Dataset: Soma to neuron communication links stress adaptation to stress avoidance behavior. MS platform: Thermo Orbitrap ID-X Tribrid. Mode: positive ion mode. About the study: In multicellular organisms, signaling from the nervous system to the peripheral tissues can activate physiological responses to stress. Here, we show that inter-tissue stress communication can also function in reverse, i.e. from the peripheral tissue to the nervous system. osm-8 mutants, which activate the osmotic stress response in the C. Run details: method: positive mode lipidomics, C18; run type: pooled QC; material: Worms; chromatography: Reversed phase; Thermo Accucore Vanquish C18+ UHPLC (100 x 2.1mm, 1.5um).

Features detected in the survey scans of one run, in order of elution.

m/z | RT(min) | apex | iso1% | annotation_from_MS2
930.848 | 21.39 | 1.2e8 | 65 |
1000.926 | 21.39 | 2.0e7 | 73 |
958.879 | 21.39 | 1.7e7 | - |
1014.942 | 21.39 | 1.5e7 | 74 |
956.864 | 21.39 | 1.5e7 | 73 | TG 58:4, C61H110O6 [M+NH4]+
962.908 | 21.39 | 8.2e6 | 68 |
892.828 | 21.41 | 2.5e7 | 61 | TG 53:1, C56H106O6 [M+NH4]+
977.929 | 21.41 | 3.4e6 | 38 |
971.881 | 21.41 | 2.4e6 | - |
867.819 | 21.41 | 2.1e6 | 31 |
918.848 | 21.47 | 5.9e7 | 63 |
1002.939 | 21.47 | 8.8e6 | 70 |
906.848 | 21.52 | 2.6e7 | 64 |
944.864 | 21.52 | 2.5e7 | 68 | TG 57:3, C60H110O6 [M+NH4]+
874.822 | 21.52 | 1.0e7 | 61 |
888.838 | 21.52 | 7.0e6 | 61 |
990.936 | 21.52 | 3.8e6 | 66 |
970.879 | 21.52 | 3.6e6 | - | C62H116NO6+
1028.957 | 21.52 | 2.8e6 | 77 |
932.864 | 21.54 | 3.1e7 | 65 | TG 56:2, C59H110O6 [M+NH4]+
958.880 | 21.54 | 1.8e7 | 71 | TG 58:3, C61H112O6 [M+NH4]+
902.853 | 21.54 | 5.2e6 | 72 |
862.822 | 21.54 | 3.9e6 | 69 | C55H108NO5+
492.405 | 21.54 | 3.3e6 | 35 | C30H54NO4+
984.895 | 21.54 | 2.5e6 | 72 | TG 60:4, C63H114O6 [M+NH4]+
876.837 | 21.57 | 1.8e7 | 62 | C56H110NO5+
946.915 | 21.57 | 2.2e6 | 73 |
921.867 | 21.59 | 7.2e6 | 34 |
960.931 | 21.59 | 1.9e6 | 77 |
946.880 | 21.62 | 3.5e7 | 68 |
972.895 | 21.62 | 8.6e6 | 69 | TG 59:3, C62H114O6 [M+NH4]+
890.853 | 21.62 | 8.5e6 | 64 |
478.389 | 21.62 | 6.4e6 | 31 | C29H52NO4+
1017.961 | 21.62 | 3.1e6 | 37 |
1030.973 | 21.64 | 2.8e6 | 68 |
864.838 | 21.64 | 2.7e6 | 64 |
916.869 | 21.67 | 3.6e6 | 64 |
960.895 | 21.69 | 1.6e7 | 68 | TG 58:2, C61H114O6 [M+NH4]+
934.879 | 21.69 | 1.1e7 | 67 |
986.911 | 21.69 | 3.3e6 | 73 | TG 60:3, C63H116O6 [M+NH4]+
904.869 | 21.74 | 8.1e6 | 67 | C58H114NO5+
932.900 | 21.74 | 2.1e6 | 68 |
949.898 | 21.77 | 3.3e6 | - |
974.911 | 21.79 | 1.1e7 | 71 | TG 59:2, C62H116O6 [M+NH4]+
391.284 | 21.79 | 5.8e6 | - |
1000.927 | 21.79 | 2.1e6 | 72 | TG 61:3, C64H118O6 [M+NH4]+
963.915 | 21.85 | 3.1e6 | 38 |
988.927 | 21.87 | 3.6e6 | 70 | TG 60:2, C63H118O6 [M+NH4]+
1002.942 | 21.95 | 3.7e6 | 73 | TG 61:2, C64H120O6 [M+NH4]+
1016.958 | 22.00 | 2.0e6 | 77 | TG 62:2, C65H122O6 [M+NH4]+
436.342 | 25.88 | 2.1e6 | - | C26H46NO4+
268.998 | 26.36 | 8.8e6 | 6 |
433.004 | 26.36 | 2.0e6 | 11 |
